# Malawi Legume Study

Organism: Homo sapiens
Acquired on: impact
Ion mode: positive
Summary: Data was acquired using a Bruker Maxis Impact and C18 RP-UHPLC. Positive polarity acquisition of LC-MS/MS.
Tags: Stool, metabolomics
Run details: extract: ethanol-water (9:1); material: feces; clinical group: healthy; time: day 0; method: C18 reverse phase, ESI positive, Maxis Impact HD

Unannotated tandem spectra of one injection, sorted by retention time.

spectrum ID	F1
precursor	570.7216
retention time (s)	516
85.062  49
99.082  56
108.085  51
117.091  156
157.108  83
186.124  110
189.122  54
190.022  53
215.142  112
216.163  56
228.823  83
248.169  53
257.956  51
302.715  61
305.802  59
331.213  64
372.230  68
380.249  56
455.855  51
568.394  66
568.566  100
570.726  1000

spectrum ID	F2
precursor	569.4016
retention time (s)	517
81.029  1000
140.971  338
158.964  390
184.889  662
186.121  662
226.949  377
230.984  338
233.176  455
267.177  390
302.207  390
302.313  416
310.313  416
311.705  351
312.227  416
313.206  779
459.407  455
465.965  390
525.347  428
554.874  428
564.052  351
566.568  559
567.647  428

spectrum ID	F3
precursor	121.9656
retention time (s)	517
85.933  146
121.966  1000

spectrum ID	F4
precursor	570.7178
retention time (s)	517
81.030  322
90.977  69
117.091  98
145.104  91
171.024  71
175.131  106
184.887  149
233.022  89
233.173  91
235.127  91
237.150  75
248.167  86
271.158  69
313.339  82
331.206  133
345.767  67
424.856  91
445.183  84
567.316  69
568.416  71
568.564  86
570.721  1000

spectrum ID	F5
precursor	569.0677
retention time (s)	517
80.941  246
81.031  430
117.092  1000
186.121  263
197.115  263
215.151  430
248.167  333
255.165  316
263.034  263
273.189  307
282.278  377
285.829  281
295.082  246
309.337  246
311.313  263
337.164  316
343.042  246
352.785  316
415.012  281
551.019  281
566.518  263
566.566  254

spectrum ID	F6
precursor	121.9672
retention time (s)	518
83.065  216
121.964  1000

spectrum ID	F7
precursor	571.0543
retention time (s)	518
81.030  116
83.075  56
87.042  85
117.093  110
162.116  60
175.118  70
184.890  57
185.115  50
186.115  91
203.128  88
211.100  51
215.149  53
233.174  59
244.163  101
248.172  54
303.945  50
389.247  71
447.286  51
563.732  81
568.340  56
569.450  64
571.055  1000

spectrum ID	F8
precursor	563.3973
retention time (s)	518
81.031  273
117.091  252
185.893  123
186.126  119
226.925  92
226.952  126
241.184  99
256.141  116
282.284  195
302.210  157
310.314  140
325.226  123
353.168  96
380.260  143
400.266  102
429.142  92
505.331  99
560.348  109
560.390  99
560.513  140
561.329  1000
561.386  130

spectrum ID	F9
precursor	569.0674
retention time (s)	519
81.031  1000
82.068  302
90.976  341
115.076  397
117.089  976
141.085  254
175.131  540
186.124  603
215.147  913
226.956  603
233.173  500
311.246  286
313.177  294
334.058  302
371.835  262
430.901  405
444.412  365
450.801  302
539.397  294
566.570  389
567.279  286
567.402  310

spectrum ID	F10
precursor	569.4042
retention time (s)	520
81.030  961
117.089  597
119.098  264
175.133  574
186.127  395
215.149  659
231.987  271
233.181  380
244.168  1000
247.832  295
248.156  287
282.285  326
286.866  279
313.197  326
389.254  411
438.291  264
468.437  341
480.789  264
487.337  473
545.368  426
567.805  295

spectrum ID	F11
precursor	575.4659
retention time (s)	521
83.081  78
117.093  78
123.081  71
132.984  66
165.109  68
184.883  95
205.106  78
234.022  78
252.145  98
295.224  141
295.904  71
296.993  83
297.289  68
319.170  110
427.436  68
504.431  78
509.374  81
572.047  105
573.301  81
573.356  154
573.494  98
575.462  1000

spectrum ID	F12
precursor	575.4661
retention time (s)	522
87.043  57
100.080  55
177.163  48
184.892  71
192.095  47
233.025  84
233.184  47
283.269  55
302.825  48
323.268  48
338.940  69
346.988  48
504.441  133
505.440  48
531.836  48
572.056  172
572.362  67
573.365  164
573.439  55
573.484  50
573.510  59
575.468  1000

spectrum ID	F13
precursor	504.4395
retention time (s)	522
90.980  78
140.068  72
151.013  61
167.007  104
169.026  87
184.889  139
197.114  67
202.046  87
235.026  81
247.081  72
256.282  101
269.867  64
278.005  84
291.163  101
320.865  67
339.037  61
380.838  99
400.182  70
501.383  72
501.821  75
502.339  156
504.438  1000

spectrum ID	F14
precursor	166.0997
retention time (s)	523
123.991  31
124.087  879
125.072  107
166.097  1000

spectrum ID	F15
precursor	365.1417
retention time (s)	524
90.976  510
107.968  245
128.955  439
151.091  357
158.966  1000
182.899  265
184.889  745
185.890  245
226.954  469
243.089  245
252.877  490
279.149  225
284.292  225
306.145  367
308.118  214
321.132  194
324.079  214
328.159  245
347.181  225
348.153  255
363.181  245
363.360  214

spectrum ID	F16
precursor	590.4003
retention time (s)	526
81.030  122
117.090  114
175.128  103
186.124  168
226.960  183
268.179  85
273.188  144
284.822  111
310.304  98
389.240  74
520.927  74
571.384  107
576.561  107
582.753  79
587.406  74
587.459  100
587.493  151
587.550  749
588.377  107
588.553  528
588.900  114
590.400  1000

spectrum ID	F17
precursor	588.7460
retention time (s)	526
81.030  468
101.091  278
117.088  286
125.014  246
184.891  1000
185.892  302
186.124  389
215.140  302
229.143  238
255.193  262
273.194  270
299.134  254
361.104  286
385.697  286
414.791  238
458.299  254
464.139  254
484.027  254
566.403  254
571.608  310
586.411  365
586.488  278

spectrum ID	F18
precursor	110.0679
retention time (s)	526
78.996  37
88.004  141
97.010  144
106.016  107
110.070  1000

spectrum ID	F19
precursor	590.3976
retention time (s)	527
81.030  56
117.090  100
175.135  64
184.892  59
186.125  201
226.949  70
233.181  79
236.238  72
244.167  211
284.817  80
286.878  62
305.872  160
320.862  74
352.798  72
371.243  60
505.334  65
582.727  110
587.547  1000
588.381  96
588.552  522
588.880  106
590.403  940

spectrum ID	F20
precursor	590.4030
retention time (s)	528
81.031  77
117.091  115
157.105  43
184.890  64
186.124  103
215.145  45
244.165  66
247.832  42
252.872  44
264.267  38
279.223  35
302.212  82
331.231  38
487.342  36
558.564  36
576.580  81
587.548  715
588.390  36
588.553  349
588.850  40
588.889  61
590.400  1000

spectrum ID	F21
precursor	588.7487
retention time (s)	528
81.031  264
90.978  312
115.076  285
117.091  1000
186.122  451
216.921  298
233.178  798
244.162  264
285.953  243
322.207  236
331.230  354
351.225  243
371.236  250
389.246  389
429.289  271
466.225  229
553.356  333
585.473  326

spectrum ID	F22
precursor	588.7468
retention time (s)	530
81.031  504
115.074  192
117.090  1000
175.132  508
181.934  200
186.126  329
215.136  233
244.171  225
247.831  217
273.184  250
302.210  200
313.198  258
331.227  263
532.538  179
563.374  213

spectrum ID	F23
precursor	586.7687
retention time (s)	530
81.031  438
115.074  188
117.090  1000
175.133  317
186.121  454
215.144  429
233.174  288
234.178  250
244.166  304
247.831  671
291.217  250
371.248  167
375.384  171
380.253  296
389.261  183
447.288  179
559.040  167
563.377  242
583.368  208

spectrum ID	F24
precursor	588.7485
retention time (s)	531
81.031  1000
99.079  415
117.091  928
157.106  441
175.135  467
184.890  711
186.123  993
215.145  638
233.175  678
244.164  901
247.831  592
248.176  355
267.179  375
302.706  329
354.974  296
467.309  309
487.319  322
505.312  322
551.447  289
563.383  322

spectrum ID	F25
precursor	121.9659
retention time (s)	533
107.059  188
121.965  1000

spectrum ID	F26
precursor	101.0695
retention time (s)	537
83.085  38
101.070  1000

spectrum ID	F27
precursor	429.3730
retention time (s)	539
83.063  92
90.977  174
123.038  70
135.081  70
148.008  87
158.964  194
165.091  279
177.093  57
192.109  55
202.020  72
216.144  85
226.949  458
227.963  67
242.855  67
277.141  62
277.184  70
311.291  55
414.281  87
427.200  129
427.230  107
427.304  1000
429.378  652

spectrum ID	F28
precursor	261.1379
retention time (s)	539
123.084  82
123.118  85
126.027  85
126.051  66
158.963  76
163.113  60
178.067  97
193.069  73
206.126  66
232.866  69
238.881  82
244.118  63
261.134  1000

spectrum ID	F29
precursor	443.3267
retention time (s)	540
80.942  469
87.044  837
99.080  510
101.071  510
124.086  510
148.091  592
158.964  449
179.063  694
206.880  469
233.020  469
239.001  592
253.923  551
263.958  531
274.921  633
296.061  469
313.172  613
358.961  531
388.194  572
441.156  531
441.198  531
441.277  817
441.311  1000

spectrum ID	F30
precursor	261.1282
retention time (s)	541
80.941  43
90.974  88
125.038  59
126.031  45
135.092  75
136.050  83
153.092  83
158.960  80
162.105  51
173.070  78
185.081  56
189.093  61
189.109  70
192.115  78
215.131  53
218.161  72
218.194  51
219.091  51
221.088  70
261.131  1000

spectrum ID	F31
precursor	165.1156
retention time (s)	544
80.948  38
84.038  48
106.064  38
107.058  91
124.087  1000
125.068  125
133.077  48
148.085  435
149.062  46
149.088  43
165.113  816

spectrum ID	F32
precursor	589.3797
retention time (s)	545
87.044  57
218.917  55
252.875  48
285.813  38
574.051  42
587.393  46
587.450  34
587.551  1000
589.377  119

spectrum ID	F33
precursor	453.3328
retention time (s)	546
89.054  70
90.974  122
104.007  55
158.972  88
187.037  693
194.087  57
195.971  65
226.957  83
237.114  70
253.924  55
255.117  70
311.139  75
320.862  86
327.799  60
340.967  75
363.958  55
382.985  55
386.985  70
401.223  68
418.301  55
451.273  146
453.337  1000

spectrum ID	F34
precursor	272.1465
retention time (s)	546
101.018  87
135.091  63
140.152  71
147.117  76
148.092  71
150.077  66
158.084  74
202.970  68
215.878  74
228.136  71
230.138  284
231.095  61
231.124  176
232.140  50
256.156  76
270.278  247
272.150  1000

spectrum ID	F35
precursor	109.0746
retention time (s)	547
88.004  62
98.950  44
109.075  1000

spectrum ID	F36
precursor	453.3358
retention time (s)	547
80.951  132
104.005  98
121.065  81
158.962  159
175.119  101
184.890  176
187.036  733
188.036  88
193.074  81
195.960  81
213.054  101
216.922  179
249.899  84
252.874  108
263.928  95
284.810  139
326.973  108
337.853  105
351.226  78
435.382  105
451.300  220
453.332  1000

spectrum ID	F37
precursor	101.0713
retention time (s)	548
83.085  80
101.070  1000

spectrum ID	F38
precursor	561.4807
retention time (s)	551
90.974  160
126.026  142
158.969  89
168.029  122
170.960  89
179.016  86
193.118  95
226.950  214
227.959  113
282.278  202
295.897  107
310.316  119
327.334  101
472.006  86
515.321  95
526.391  122
558.434  89
559.379  1000
559.518  893
559.595  122
559.847  128
561.482  771

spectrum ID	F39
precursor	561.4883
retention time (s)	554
81.074  102
158.964  180
168.038  125
169.028  95
198.125  156
226.951  95
227.957  105
270.186  112
281.141  136
282.274  234
310.312  142
333.274  108
357.002  98
385.189  108
519.896  102
522.959  136
559.326  125
559.382  1000
559.436  108
559.520  580
559.863  220
561.485  983

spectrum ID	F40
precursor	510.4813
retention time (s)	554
80.951  99
89.063  118
140.073  125
151.097  99
158.968  174
162.906  122
204.058  118
224.237  105
236.236  941
237.240  191
252.272  230
254.249  197
263.950  118
264.267  382
282.284  276
283.277  194
295.898  102
300.805  105
372.967  109
491.466  132
492.484  1000
493.488  312

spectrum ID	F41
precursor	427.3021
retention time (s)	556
90.975  392
132.984  86
158.965  158
178.093  66
184.889  76
187.151  61
190.902  86
190.970  71
206.135  92
226.952  165
231.088  76
237.118  76
249.157  69
261.154  64
262.080  53
291.102  69
295.155  102
424.942  84
425.211  158
425.252  81
425.327  61
427.302  1000

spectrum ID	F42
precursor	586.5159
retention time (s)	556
99.080  85
101.060  82
162.995  79
184.890  102
195.977  108
216.919  85
226.961  93
264.272  1000
266.296  76
282.282  195
287.699  102
352.796  90
368.954  82
417.122  82
452.930  82
494.895  108
550.427  82
568.513  195
569.504  257
582.860  99
583.394  265
583.896  163

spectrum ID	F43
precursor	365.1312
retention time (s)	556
90.977  310
104.007  95
151.099  54
158.961  199
164.079  76
184.888  104
207.134  85
213.109  57
216.001  54
223.097  66
226.953  674
244.961  51
278.182  73
283.119  57
321.119  57
333.738  98
336.219  92
348.220  54
363.145  111
363.243  66
365.136  1000

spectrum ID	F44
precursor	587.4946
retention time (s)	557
159.135  118
195.967  122
202.027  114
223.957  122
234.039  118
247.819  139
249.016  152
255.002  135
263.951  122
264.266  549
265.230  122
302.193  135
311.197  122
323.166  148
357.156  114
385.017  114
494.908  165
541.305  114
550.497  135
568.511  346
585.487  1000
585.915  207

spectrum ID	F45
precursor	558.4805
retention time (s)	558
80.949  264
85.102  273
87.037  289
101.073  264
158.957  405
171.971  281
196.098  264
203.124  322
226.954  273
252.886  347
253.045  364
284.816  364
311.299  413
312.305  281
331.935  289
333.277  314
381.698  273
421.836  256
555.357  355
555.473  314
556.383  463
558.489  1000

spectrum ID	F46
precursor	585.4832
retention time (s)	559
195.970  276
196.978  96
200.955  128
226.951  160
235.967  131
244.033  138
267.110  119
281.127  96
348.010  106
352.202  115
353.089  131
494.891  163
496.171  96
536.837  99
559.357  115
582.363  526
582.449  125
582.874  349
583.022  112
583.377  301
583.900  378
585.484  1000

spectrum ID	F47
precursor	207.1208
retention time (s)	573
83.058  79
107.061  101
123.018  111
124.083  203
146.017  76
147.095  250
148.088  203
149.085  95
150.068  256
164.093  95
165.113  636
166.103  133
178.096  54
178.117  79
189.113  123
205.109  73
207.123  1000

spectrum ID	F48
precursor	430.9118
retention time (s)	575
90.976  123
100.115  44
102.998  48
158.964  79
163.118  61
165.091  56
170.026  52
188.003  52
223.093  63
226.951  1000
285.193  52
295.089  50
295.892  52
296.159  52
325.980  71
365.129  46
373.265  54
385.174  71
421.918  54
426.014  67
428.296  131
429.286  468

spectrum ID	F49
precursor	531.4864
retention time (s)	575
90.976  117
107.087  52
158.962  75
162.999  61
169.045  45
195.972  65
216.926  39
217.079  39
226.951  281
250.077  53
317.983  43
326.879  62
362.921  42
385.875  42
414.947  42
436.931  55
485.322  56
512.369  59
523.962  42
529.326  40
529.395  58
531.487  1000

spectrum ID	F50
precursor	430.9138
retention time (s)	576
90.977  173
121.076  92
134.995  92
136.048  61
158.961  506
170.027  78
176.979  87
184.892  145
219.107  84
226.952  1000
235.095  61
237.116  98
248.088  61
280.939  61
295.897  66
318.064  66
361.247  61
428.183  72
428.247  107
428.305  275
429.236  75
429.277  515

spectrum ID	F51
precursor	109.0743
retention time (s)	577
108.057  44
108.082  176
109.076  1000

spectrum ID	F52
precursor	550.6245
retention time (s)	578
87.044  61
175.952  59
183.909  66
198.802  72
216.928  63
226.948  61
231.064  66
243.162  63
243.943  66
264.269  61
275.182  72
298.350  131
316.999  66
319.214  70
325.207  77
377.306  74
412.941  68
418.988  63
448.974  61
481.128  81
500.291  68
550.629  1000

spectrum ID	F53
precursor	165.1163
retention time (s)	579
82.026  59
84.051  48
85.049  35
97.077  32
107.060  56
119.063  46
123.058  66
124.087  1000
125.081  32
147.044  34
148.087  114
165.113  380

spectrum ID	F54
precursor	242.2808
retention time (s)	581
85.100  276
106.940  329
107.968  1000
125.038  447
136.108  224
160.073  421
175.097  316
202.120  421
204.134  289
213.979  842

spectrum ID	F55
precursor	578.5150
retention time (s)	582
87.043  226
90.975  134
107.974  77
170.030  129
226.924  77
251.131  111
253.934  91
258.169  91
295.115  83
325.217  91
351.182  83
351.381  86
368.943  77
371.956  83
381.882  83
420.952  100
543.540  97
552.870  86
575.395  194
575.547  94
576.324  91
578.509  1000

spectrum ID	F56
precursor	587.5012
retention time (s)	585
105.004  26
109.096  24
117.085  28
144.077  27
226.947  24
263.956  33
265.251  24
273.186  27
293.028  24
295.893  46
331.235  33
331.265  97
337.100  30
369.192  28
391.921  38
449.091  43
454.970  33
520.347  25
584.482  76
585.437  36
585.488  42
587.501  1000

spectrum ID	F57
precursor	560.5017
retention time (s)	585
87.042  19
101.070  9
137.058  11
149.139  13
203.149  10
217.955  11
226.957  27
282.280  16
303.966  11
323.109  10
337.844  14
356.851  9
395.996  13
419.245  13
427.243  10
475.458  17
515.320  27
528.587  11
542.829  14
557.468  24
558.520  10
560.501  1000

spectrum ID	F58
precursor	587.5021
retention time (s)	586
117.087  17
154.055  22
155.101  18
182.900  17
190.972  19
195.974  24
263.959  20
279.235  29
293.179  26
303.234  19
309.281  26
311.284  24
331.214  20
331.258  111
352.903  22
383.167  17
452.047  20
494.893  34
495.891  24
496.911  20
584.480  37
587.500  1000

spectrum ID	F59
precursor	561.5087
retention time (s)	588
158.965  93
190.982  120
195.962  79
226.949  378
252.269  216
253.936  111
264.267  1000
265.277  283
282.280  211
310.314  79
365.124  101
379.241  81
394.900  86
409.725  103
528.502  86
546.475  135
546.528  614
547.525  283
559.311  140
559.381  762
559.514  841
561.509  668

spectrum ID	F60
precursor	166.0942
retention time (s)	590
84.044  49
95.057  39
107.059  34
123.091  31
124.048  31
124.087  1000
125.069  142
125.082  108
148.092  69

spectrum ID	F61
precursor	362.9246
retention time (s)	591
80.947  64
90.974  307
123.082  55
126.027  167
158.964  464
171.008  71
190.018  55
191.026  138
193.082  55
211.258  64
219.006  64
226.075  67
226.953  1000
227.020  74
235.968  57
249.194  90
266.113  90
296.899  57
323.104  62
361.151  112
361.219  79
361.371  55

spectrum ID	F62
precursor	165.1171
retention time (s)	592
97.072  37
107.061  111
123.075  31
124.050  39
124.066  83
124.087  1000
125.070  67
125.088  86
148.087  46
149.089  44
165.115  399

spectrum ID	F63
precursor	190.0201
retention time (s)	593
87.975  168
104.007  1000
105.003  353
122.017  44
125.068  84
133.057  42
146.091  62
147.022  73
148.011  82
149.115  42
190.021  69
